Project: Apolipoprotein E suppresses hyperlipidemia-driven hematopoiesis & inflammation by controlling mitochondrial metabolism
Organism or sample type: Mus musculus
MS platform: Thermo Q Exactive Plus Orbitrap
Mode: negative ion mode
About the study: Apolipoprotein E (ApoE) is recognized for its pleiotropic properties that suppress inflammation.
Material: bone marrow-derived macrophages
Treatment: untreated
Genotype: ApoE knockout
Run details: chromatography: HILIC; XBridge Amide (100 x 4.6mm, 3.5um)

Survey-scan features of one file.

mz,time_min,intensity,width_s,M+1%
243.8994,0.11,6.0e5,5,-
245.8949,0.11,2.1e5,5,-
134.8991,0.11,1.1e5,21,-
225.9272,0.11,6.2e4,10,-
165.9351,0.11,4.1e4,11,-
132.9003,0.14,9.2e5,19,-
137.8919,0.14,5.9e5,21,-
161.9137,0.14,3.6e5,10,-
66.0097,0.14,1.9e5,24,-
138.8902,0.14,1.4e5,19,-
216.8805,0.14,1.1e5,9,-
189.8615,0.14,5.0e4,16,-
218.8764,0.14,4.5e4,12,-
125.9289,0.14,4.4e4,9,-
147.9631,0.14,3.3e4,11,-
163.9084,0.17,3.5e4,30,-
119.9761,0.20,3.9e4,35,-
114.9208,0.20,3.8e4,10,-
125.9003,0.23,4.3e4,17,-
88.0407,0.29,1.1e6,24,-
69.0095,0.32,7.9e5,9,-
73.0296,0.32,4.5e5,16,-
91.0303,0.35,2.8e5,18,-
119.0309,0.35,8.0e4,25,-
114.9207,0.35,4.6e4,9,-
143.0362,0.35,4.5e4,25,-
287.9940,0.38,3.9e4,9,-
119.0172,0.41,6.2e5,14,-
69.0095,0.44,8.8e5,10,-
60.0199,0.46,5.1e4,26,-
135.8949,0.49,8.1e5,35,-
143.0359,0.55,4.4e4,52,-
141.0113,0.58,8.2e4,26,-
91.0303,0.61,3.0e5,16,-
119.1703,0.64,3.4e4,30,-
73.0296,0.70,4.5e5,26,-
154.9964,0.70,3.3e4,23,-
88.0407,0.73,1.1e6,11,-
119.0172,0.73,6.7e5,31,-
141.0117,0.73,1.0e5,40,-
141.0125,0.73,9.0e4,24,-
125.9002,0.73,4.9e4,19,-
346.0273,0.73,3.5e4,68,-
69.0095,0.76,1.0e6,24,-
73.0296,0.81,4.3e5,7,-
128.0355,0.84,9.3e5,21,-
119.0308,0.84,8.2e4,52,-
89.0232,0.87,4.3e4,14,-
125.9003,0.90,6.0e4,10,-
73.0296,0.93,4.6e5,17,-
194.9060,0.96,4.3e5,169,-
128.0354,1.02,9.6e5,24,-
125.9002,1.05,5.9e4,10,-
156.9848,1.05,5.9e4,66,-
278.0102,1.07,3.5e4,19,-
114.9208,1.13,5.6e4,30,-
143.0361,1.13,4.7e4,49,-
69.0095,1.16,9.8e5,21,-
73.0296,1.16,4.8e5,7,-
141.0112,1.22,9.1e4,24,-
125.9002,1.22,5.5e4,14,-
154.9957,1.22,3.9e4,45,-
61.0203,1.34,5.5e4,31,-
83.0254,1.39,2.9e5,30,-
141.0619,1.39,3.8e4,108,-
69.0095,1.48,1.0e6,17,-
128.0354,1.51,9.7e5,17,-
143.0358,1.51,4.1e4,23,-
119.0172,1.54,6.3e5,12,-
73.0296,1.54,4.6e5,35,-
305.0819,1.60,3.5e4,9,-
114.9207,1.60,3.4e4,16,-
141.0115,1.63,8.7e4,33,-
119.0310,1.63,8.3e4,77,-
141.0630,1.63,4.0e4,32,-
272.8832,1.66,7.4e4,164,-
116.9342,1.69,3.9e4,18,-
112.0517,1.72,5.3e5,186,-
116.9726,1.77,8.4e5,78,-
134.8653,1.77,1.8e5,157,-
126.9051,1.80,2.9e5,166,-
195.9060,1.83,6.5e4,138,-
118.9270,1.83,5.7e4,169,-
330.9563,1.83,3.5e4,84,-
73.0296,1.86,4.5e5,14,-
143.0357,1.86,4.1e4,40,-
88.0407,1.89,1.1e6,9,-
141.0116,1.89,8.7e4,37,-
127.8974,1.89,4.2e4,89,-
154.9952,1.89,3.7e4,61,-
114.9207,1.89,3.3e4,23,-
128.0354,1.92,9.7e5,23,-
119.0310,1.92,8.3e4,54,-
114.9364,1.92,7.5e4,92,-
278.0104,1.92,3.8e4,38,-
91.0303,1.95,3.4e5,49,-
167.8369,1.95,1.3e5,131,-
116.9342,1.95,4.0e4,19,-
287.9116,1.95,3.5e4,89,-
119.0309,2.01,6.9e4,37,-
121.0314,2.01,3.8e4,85,-
123.9021,2.04,2.8e5,106,-
125.9003,2.04,9.7e4,92,-
281.0013,2.09,9.6e4,87,-
61.0202,2.09,4.9e4,14,-
69.0095,2.12,1.0e6,44,-
73.0296,2.12,4.5e5,33,-
60.0198,2.12,5.8e4,24,-
140.9721,2.12,4.2e4,37,-
278.0107,2.15,4.6e4,54,-
279.0043,2.21,5.8e5,92,-
243.0460,2.24,7.9e4,84,-
114.9207,2.24,4.4e4,21,-
88.0407,2.27,1.0e6,7,-
143.0360,2.27,5.2e4,43,-
277.0073,2.30,8.7e5,91,-
215.0149,2.30,5.8e5,65,4
319.0081,2.30,1.4e5,87,-
327.0677,2.30,7.9e4,47,-
267.0792,2.30,6.2e4,24,-
354.9849,2.30,6.0e4,84,-
321.0054,2.30,5.9e4,38,-
351.1122,2.30,5.8e4,38,-
356.9819,2.30,3.4e4,92,-
280.0078,2.30,3.3e4,77,-
313.0518,2.30,3.3e4,49,-
190.9705,2.33,2.3e5,56,-
192.9675,2.33,1.4e5,63,-
268.9476,2.33,4.3e4,24,-
140.9725,2.33,4.0e4,24,-
114.9205,2.33,3.9e4,35,-
194.9645,2.33,3.5e4,24,-
128.0354,2.35,1.0e6,28,-
135.9711,2.38,5.2e5,157,-
83.0254,2.38,4.4e5,73,-
141.0228,2.38,1.2e5,82,-
283.0287,2.38,6.4e4,26,-
259.0410,2.38,5.2e4,85,-
141.0245,2.38,4.3e4,30,-
154.0372,2.41,1.6e5,17,-
141.0114,2.41,1.1e5,46,-
202.0261,2.41,9.6e4,31,-
277.0962,2.41,8.2e4,28,-
299.0065,2.41,7.1e4,31,-
314.9804,2.41,6.2e4,50,-
300.0678,2.41,5.5e4,54,-
314.9306,2.41,3.4e4,30,-
119.0172,2.44,6.7e5,57,-
273.0381,2.44,3.4e4,87,-
273.0567,2.47,6.0e4,66,-
371.1051,2.47,3.7e4,61,-
141.1913,2.47,3.6e4,40,-
237.9525,2.50,6.5e4,70,-
328.9593,2.50,5.3e4,85,-
134.8948,2.53,9.7e5,10,-
124.9994,2.53,6.7e4,138,-
208.9347,2.56,9.8e5,150,-
173.0044,2.56,7.4e5,127,3
210.9317,2.56,3.7e5,157,-
286.9121,2.56,1.9e5,151,-
252.9787,2.56,1.5e5,82,-
209.9341,2.56,1.2e5,169,-
141.0126,2.56,9.8e4,29,-
293.0287,2.56,5.1e4,28,-
174.0039,2.56,4.2e4,40,-
277.0327,2.56,3.9e4,82,-
342.0785,2.56,3.4e4,61,-
288.9090,2.59,8.3e4,146,-
60.0198,2.59,5.0e4,21,-
268.9014,2.59,3.8e4,131,-
236.9529,2.61,4.1e5,112,-
250.9817,2.61,3.7e5,85,-
211.9312,2.61,4.2e4,124,-
575.9252,2.64,6.9e4,9,-
522.9413,2.64,5.6e4,7,-
141.0623,2.64,4.3e4,42,-
251.9808,2.64,4.0e4,35,-
525.9411,2.70,1.6e5,10,-
448.9340,2.70,8.6e4,10,-
143.0363,2.70,4.1e4,23,-
460.9341,2.70,3.9e4,7,-
261.4997,2.70,3.4e4,9,-
398.9373,2.73,3.4e5,9,-
91.0303,2.73,3.2e5,103,-
489.2778,2.73,1.5e5,12,29
348.9404,2.73,1.1e5,9,-
359.9964,2.73,7.5e4,10,-
61.0200,2.73,4.9e4,9,-
539.9564,2.73,3.9e4,9,-
298.9433,2.76,5.8e5,9,-
284.1141,2.76,3.0e5,12,18
507.0531,2.76,2.5e5,10,26
612.9571,2.76,2.2e5,9,17
248.9464,2.76,5.5e4,9,-
284.0527,2.76,5.4e4,7,-
512.9603,2.79,8.7e5,10,12
246.9053,2.79,1.4e5,9,-
468.9706,2.79,1.4e5,9,-
244.9082,2.79,1.3e5,10,-
105.9604,2.79,1.1e5,12,-
